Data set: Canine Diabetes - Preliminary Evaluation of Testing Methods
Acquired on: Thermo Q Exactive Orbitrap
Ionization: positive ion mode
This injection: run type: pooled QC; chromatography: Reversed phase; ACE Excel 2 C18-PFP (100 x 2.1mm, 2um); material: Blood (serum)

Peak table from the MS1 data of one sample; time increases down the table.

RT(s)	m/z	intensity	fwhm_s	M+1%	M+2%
758	341.1461	2.2e5	2	24	-
758	219.1123	4.0e5	2	18	-
758	89.0081	4.2e5	1	-	-
759	89.5066	1.1e6	1	-	-
759	70.0124	2.6e5	3	-	-
759	518.3233	2.3e5	2	31	-
760	89.5066	1.1e6	2	-	-
760	82.0221	2.7e5	29	-	-
760	290.2082	3.8e5	2	17	-
760	331.2106	3.7e5	2	21	-
760	268.2263	3.2e5	2	16	-
760	542.3231	3.8e5	2	31	-
760	348.2370	2.4e5	2	20	-
761	353.1928	3.7e5	2	21	-
761	331.2468	2.5e5	2	21	-
761	180.1015	5.8e5	2	11	-
762	257.1736	1.1e6	2	17	-
762	476.3206	2.3e5	2	27	-
762	427.2675	1.8e6	2	25	6
762	242.1161	1.6e6	2	25	-
762	262.6294	1.4e6	2	28	-
762	501.1983	6.6e5	2	31	38
762	84.0637	5.1e5	5	-	-
762	483.2276	3.2e5	2	24	-
762	490.3365	3.0e5	2	26	-
762	499.1977	2.5e5	2	26	-
762	89.5066	1.0e6	2	-	-
762	70.0124	2.4e5	2	-	-
763	89.0081	4.3e5	5	-	-
764	70.0125	2.3e5	3	-	-
764	89.5066	1.3e6	2	-	-
766	208.0983	8.9e5	2	25	-
766	89.0081	4.8e5	3	-	-
766	84.0637	4.3e5	10	-	-
766	437.1924	2.9e5	3	24	-
767	299.2572	3.2e5	2	17	-
767	281.2467	2.2e5	2	19	-
767	89.5066	1.1e6	2	-	-
767	70.0125	2.2e5	9	-	-
768	494.3233	8.7e5	3	25	6
769	89.0081	4.6e5	2	-	-
770	89.5066	1.2e6	6	-	-
773	478.2922	3.2e5	2	30	-
773	89.5066	1.2e6	1	-	-
773	251.1634	2.2e5	2	-	-
774	294.2630	2.6e5	2	17	-
774	89.0081	4.8e5	4	-	-
774	502.2917	6.1e5	2	28	6
775	89.5066	1.3e6	5	-	-
775	410.7609	2.7e5	71	-	-
776	526.2916	2.2e5	2	37	-
777	228.1238	5.8e5	2	25	-
777	89.0081	5.3e5	1	-	-
777	281.2467	7.3e5	2	20	-
777	317.2677	5.3e5	2	22	-
777	339.2496	2.7e5	2	20	-
777	219.1374	5.8e5	2	25	-
777	255.1924	3.2e5	3	16	-
777	233.2104	2.9e5	2	14	-
777	185.1532	2.8e5	6	-	-
777	229.1212	2.2e5	2	28	-
778	84.0637	4.4e5	11	-	-
778	484.3834	2.2e5	5	28	-
778	89.0081	3.9e5	1	-	-
778	525.3026	2.4e5	3	30	-
778	279.6462	3.4e5	2	23	-
779	288.6326	2.6e5	3	32	-
779	544.3388	1.1e6	2	30	6
779	233.1894	3.8e5	2	20	-
780	440.3573	3.2e5	6	-	-
781	250.1179	6.0e5	2	12	-
781	89.0081	5.1e5	3	-	-
782	459.2942	3.0e5	2	28	-
782	259.1897	2.4e5	3	21	-
782	478.2920	1.1e6	2	28	5
782	526.2919	2.6e5	2	32	-
783	502.2919	6.0e5	2	29	10
783	396.3310	4.3e5	6	-	-
783	482.3232	3.9e5	2	25	-
783	89.5066	1.3e6	4	-	-
783	109.0225	7.2e5	106	-	-
784	319.0723	7.2e5	3	21	32
785	209.1531	9.8e5	2	13	-
785	91.0084	2.4e5	20	-	-
786	89.5066	1.2e6	2	-	-
786	89.0081	4.8e5	3	-	-
786	357.2602	2.2e5	5	-	-
786	568.3385	5.0e5	2	32	9
787	352.3048	4.9e5	6	24	-
787	335.2780	2.5e5	6	18	-
787	89.5066	1.1e6	2	-	-
787	84.0637	5.2e5	4	-	-
787	287.6326	4.9e5	3	34	-
787	300.6326	3.8e5	3	40	-
787	566.3206	3.2e5	2	33	-
787	291.6460	3.2e5	3	39	-
787	288.6326	1.4e6	3	30	-
787	279.6463	1.2e6	3	32	-
787	104.1068	5.5e5	4	-	-
788	542.3206	1.3e6	3	28	-
788	289.6302	5.3e5	3	-	-
788	287.1340	2.2e5	3	-	-
788	239.1271	9.3e5	2	-	-
788	295.1896	3.3e5	3	25	-
789	308.2786	4.5e5	6	17	-
789	291.2521	3.1e5	5	18	-
789	313.2341	3.0e5	10	19	-
789	197.1532	2.2e5	3	16	-
789	89.5066	1.1e6	1	-	-
790	89.5066	1.2e6	2	-	-
790	228.2680	5.9e5	7	16	-
791	89.0081	5.1e5	3	-	-
792	91.0083	2.4e5	1	-	-
792	84.0637	4.2e5	4	-	-
792	89.5066	1.1e6	1	-	-
792	89.0081	5.4e5	2	-	-
793	89.5066	1.3e6	2	-	-
793	111.5187	5.7e5	75	-	-
793	199.1689	3.8e5	3	17	-
794	115.0752	2.2e5	2	-	-
795	396.3311	2.5e5	3	28	-
795	109.0226	7.1e5	1	-	-
795	89.0081	5.6e5	3	-	-
796	110.9891	2.2e5	8	-	-
797	89.5066	1.2e6	3	-	-
797	91.0083	2.3e5	2	-	-
797	89.0081	5.1e5	1	-	-
798	352.3048	3.0e5	3	22	-
798	89.5066	1.3e6	1	-	-
798	89.0081	5.3e5	1	-	-
799	110.5219	9.3e5	176	-	-
799	91.0083	2.4e5	2	-	-
799	92.5032	2.3e5	3	-	-
799	302.3045	7.8e5	3	21	-
800	109.0225	7.0e5	19	-	-
800	89.5066	1.2e6	3	-	-
800	91.0084	2.6e5	10	-	-
801	116.5240	2.9e5	93	-	-
801	313.2343	2.5e5	4	17	-
801	308.2786	2.9e5	4	22	-
801	92.5032	2.2e5	4	-	-
801	267.1712	3.4e5	2	13	-
802	297.1459	3.2e5	3	32	-
802	518.3209	3.1e5	3	26	-
802	473.3103	2.2e5	2	26	-
803	84.0637	4.9e5	10	-	-
803	167.0700	8.8e5	3	10	-
804	89.5066	1.2e6	3	-	-
804	89.0081	6.0e5	2	-	-
804	85.0760	2.2e5	1	-	-
805	110.9899	2.1e5	3	-	-
806	89.5066	1.1e6	2	-	-
806	89.0081	5.5e5	1	-	-
806	396.3311	2.2e5	3	27	-
807	454.2918	5.2e5	2	24	-
807	110.9888	2.1e5	1	-	-
807	124.0867	1.2e6	124	-	-
808	546.3544	6.9e5	3	34	6
809	81.5204	1.6e6	5	-	-
809	195.9930	6.4e5	139	-	-
809	89.0081	5.7e5	4	-	-
809	357.2601	4.4e5	3	-	-
810	335.2781	4.2e5	3	18	-
810	91.0083	2.6e5	1	-	-
810	352.3047	1.0e6	2	24	3
810	85.0760	4.9e5	1	-	-
810	110.9888	2.2e5	5	-	-
811	89.5066	1.1e6	3	-	-
811	214.2523	8.9e5	3	15	-
811	92.5032	2.3e5	6	-	-
811	89.0081	5.3e5	3	-	-
811	91.0083	2.5e5	2	-	-
812	279.1584	7.7e5	2	19	-
812	149.0230	5.3e5	2	10	-
812	167.0335	4.2e5	2	11	-
813	104.1068	5.9e5	4	6	-
813	519.3241	5.3e5	3	22	-
813	267.6458	4.0e5	3	-	-
813	308.2786	1.2e6	2	17	-
813	291.2522	8.1e5	2	21	-
813	313.2341	6.5e5	2	19	-
813	318.6567	4.9e5	3	34	-
813	295.6474	4.0e5	3	-	-
813	524.2987	3.3e5	3	60	-
813	297.1459	1.5e6	3	33	-
813	296.1459	8.8e5	3	30	-
813	298.1435	5.7e5	3	39	-
813	991.6719	5.5e5	2	62	19
813	306.1511	4.7e5	2	28	-
814	317.6590	1.2e6	3	35	-
814	288.1594	9.8e5	3	30	-
815	522.3544	7.0e5	3	25	10
815	531.3521	2.3e5	2	32	-
815	553.3333	4.3e5	2	33	-
815	548.3778	2.5e5	2	-	-
815	91.0083	2.3e5	3	-	-
815	199.1688	6.3e5	3	14	-
815	89.0081	5.6e5	3	-	-
816	81.5204	1.4e6	5	-	-
816	444.3075	4.5e5	2	25	7
816	430.2919	2.6e5	3	22	-
816	89.5066	1.0e6	4	-	-
816	91.0083	2.6e5	3	-	-
817	92.5031	2.2e5	1	-	-
818	89.5066	1.0e6	2	-	-
818	247.2261	3.2e5	2	17	-
818	480.3076	5.6e5	2	23	5
818	269.2081	2.9e5	2	16	-
819	91.0084	2.8e5	7	-	-
819	181.9879	3.6e5	270	-	-
820	81.5204	1.4e6	5	-	-
821	98.0136	1.3e6	239	-	-
821	85.0760	9.5e5	1	-	-
821	109.0225	6.4e5	6	-	-
821	140.0679	5.7e5	22	6	-
821	89.0081	5.7e5	5	-	-
822	85.0760	3.7e5	1	-	-
822	109.0225	6.4e5	24	-	-
822	223.9877	4.3e5	174	-	-
822	94.0451	4.0e5	2	-	-
823	89.5066	1.0e6	1	-	-
823	92.5031	2.5e5	2	-	-
824	81.5204	1.2e6	2	-	-
824	94.0451	3.6e5	5	-	-
824	310.1535	2.8e5	3	-	-
825	89.5066	1.1e6	3	-	-
825	289.6404	5.7e5	3	30	-
825	544.3364	4.5e5	3	-	-
825	280.6540	2.7e5	3	-	-
826	92.5031	2.3e5	2	-	-
826	85.0760	2.3e5	2	-	-
826	81.5204	1.1e6	5	-	-
827	279.1010	4.8e5	2	18	-
827	482.3596	2.3e5	4	-	-
827	89.0081	5.7e5	4	-	-
828	89.0081	5.7e5	3	-	-
828	130.5215	7.6e5	116	-	-
830	89.5066	1.1e6	6	-	-
830	204.1379	5.8e5	2	15	-
830	85.0760	6.5e5	3	-	-
831	94.0450	3.3e5	25	-	-
833	81.5204	1.1e6	4	-	-
833	89.0081	5.8e5	3	-	-
833	445.2550	2.2e5	2	31	-
834	389.1107	3.2e5	3	38	20
834	89.0081	5.6e5	1	-	-
834	209.1531	5.2e5	3	16	-
835	85.0760	6.1e5	1	-	-
836	81.5204	9.9e5	1	-	-
836	91.0084	2.9e5	12	-	-
837	85.0760	4.4e5	1	-	-
837	156.9903	3.6e5	294	-	-
837	92.5031	2.7e5	9	-	-
838	91.0083	2.7e5	2	-	-
839	89.5065	9.5e5	1	-	-
839	85.0760	7.7e5	3	-	-
840	89.5065	9.4e5	1	-	-
840	89.5066	9.5e5	1	-	-
841	89.0081	6.2e5	3	-	-
841	113.5179	4.0e5	129	-	-
841	81.5204	8.3e5	2	-	-
841	91.0083	2.7e5	3	-	-
842	85.0760	8.1e5	2	5	-
842	89.0080	5.9e5	1	-	-
843	89.5066	9.2e5	3	-	-
843	91.0084	2.8e5	6	-	-
844	81.5204	8.0e5	1	-	-
845	110.9891	2.5e5	21	-	-
845	510.3545	3.6e5	4	-	-
845	89.5066	8.9e5	3	-	-
845	81.5204	7.5e5	2	-	-
846	89.0081	5.8e5	4	-	-
846	85.0760	8.9e5	1	-	-
846	89.0081	5.9e5	1	-	-
847	81.5204	7.2e5	4	-	-
847	366.3204	4.6e5	3	22	-
847	249.1842	3.7e5	2	20	-
847	371.2757	2.2e5	2	17	-
847	109.0225	5.3e5	3	-	-
847	419.7472	3.2e5	83	-	-
848	111.0507	2.6e5	43	-	-
849	363.2189	2.8e5	3	22	-
849	91.0083	2.8e5	2	-	-
849	89.0081	5.9e5	2	-	-
850	89.5066	8.3e5	2	-	-
850	89.0081	5.7e5	2	-	-
851	294.2056	1.8e6	2	18	3
851	277.1791	1.2e6	2	21	-
851	322.2942	6.0e5	2	21	-
851	203.1061	4.3e5	2	13	-
851	305.2676	3.1e5	3	22	-
851	327.2496	3.4e5	3	18	-
851	113.0705	3.0e5	4	-	-
851	91.0083	2.9e5	2	-	-
851	103.0864	2.4e5	2	-	-
851	85.0760	1.2e6	1	5	-
851	109.0225	5.0e5	6	-	-
852	89.5066	9.1e5	1	-	-
852	81.5204	7.2e5	1	-	-
852	91.0082	3.1e5	1	-	-
853	89.0081	5.9e5	2	-	-
853	89.5066	8.7e5	3	-	-
853	92.5031	2.7e5	16	-	-
854	91.0083	2.9e5	2	-	-
855	804.5496	3.5e5	82	-	-
855	89.0081	5.9e5	6	-	-
855	91.0084	3.2e5	7	-	-
855	81.5204	6.0e5	1	-	-
855	85.0760	8.1e5	1	-	-
856	429.3717	2.9e5	49	34	-
857	233.1894	9.1e5	2	18	-
857	218.1534	9.2e5	2	16	-
857	109.0225	4.6e5	3	-	-
857	251.1998	3.8e5	2	20	-
858	219.1737	4.8e5	2	17	-
858	110.9881	2.3e5	2	-	-
858	89.5066	8.0e5	1	-	-
858	109.0225	4.8e5	2	-	-
859	89.5066	7.9e5	2	-	-
859	269.2468	2.3e5	2	18	-
860	110.9899	2.6e5	31	-	-
861	111.0507	2.7e5	37	-	-
861	81.5204	5.3e5	1	-	-
862	89.5066	7.5e5	1	-	-
862	432.7560	2.5e5	105	-	-
863	81.5204	5.7e5	3	-	-
863	113.0705	4.1e5	2	-	-
863	103.0864	2.8e5	2	-	-
864	89.5066	7.3e5	2	-	-
864	89.0081	5.5e5	4	-	-
865	111.5188	6.2e5	4	-	-
865	91.0083	2.8e5	4	-	-
865	414.3203	2.7e5	4	30	-
866	109.0225	4.6e5	7	-	-
866	89.5066	6.8e5	1	-	-
866	830.5656	2.8e5	81	-	-
867	283.2624	5.0e5	2	22	-
867	524.3699	9.7e5	4	28	5
867	89.0081	5.2e5	2	-	-
868	89.5066	7.2e5	2	-	-
868	110.9883	2.2e5	4	-	-
868	85.0760	1.4e6	1	-	-
868	89.0081	5.3e5	1	-	-
868	482.3234	5.2e5	2	28	6
869	103.0864	3.7e5	2	-	-
869	91.0084	2.9e5	4	-	-
869	89.5066	7.1e5	1	-	-
869	370.2941	2.6e5	3	23	-
870	89.0081	5.5e5	6	-	-
870	109.0225	4.1e5	11	-	-
870	91.5044	1.7e6	137	-	-
871	277.1791	6.0e5	2	19	-
871	262.1430	2.7e5	2	16	-
872	89.5066	6.4e5	1	-	-
872	111.0380	4.2e5	2	-	-
872	91.0084	3.4e5	3	-	-
873	103.0864	4.8e5	4	-	-
873	81.5204	4.2e5	3	-	-
874	89.5066	6.5e5	1	-	-
874	91.0083	3.1e5	3	-	-
874	283.2623	3.8e5	3	23	-
874	718.4728	2.4e5	2	47	-
875	343.1529	2.6e5	3	22	-
876	89.5066	6.2e5	3	-	-
876	163.0750	5.8e5	6	12	-
876	89.0080	4.9e5	2	-	-
876	474.3052	4.0e5	2	24	-
876	365.1347	3.3e5	6	23	-
876	92.5031	2.7e5	2	-	-
876	74.0600	4.7e5	5	-	-
876	85.0760	1.3e6	1	-	-
876	526.4304	2.9e5	6	31	-
876	91.0080	2.5e5	1	-	-
877	111.0380	4.8e5	7	-	-
878	331.6745	5.0e5	4	-	-
878	89.0081	4.5e5	1	-	-
878	81.5204	4.2e5	1	-	-
878	546.3518	4.4e5	4	30	-
878	104.1068	2.2e5	4	-	-
878	311.1610	5.0e5	4	29	-
878	312.1590	2.4e5	3	35	-
879	424.3623	2.6e5	2	28	-
879	89.5066	5.9e5	3	-	-
879	81.5204	3.3e5	1	-	-
880	109.0225	3.5e5	2	-	-
880	89.0081	5.1e5	7	-	-
881	103.0864	2.9e5	2	-	-
881	113.0706	5.8e5	1	-	-
881	482.4041	5.4e5	7	35	7
881	140.0816	2.5e5	1	-	-
881	128.1180	2.4e5	1	-	-
881	126.1025	2.2e5	1	-	-
881	92.5031	2.3e5	7	-	-
882	81.5204	3.8e5	4	-	-
882	85.0760	1.4e6	2	6	-
882	313.1424	3.3e5	2	21	-
882	109.0225	3.5e5	3	-	-
883	149.0230	1.5e6	2	9	-
883	205.0855	8.8e5	2	13	-
883	229.5823	3.5e5	2	28	-
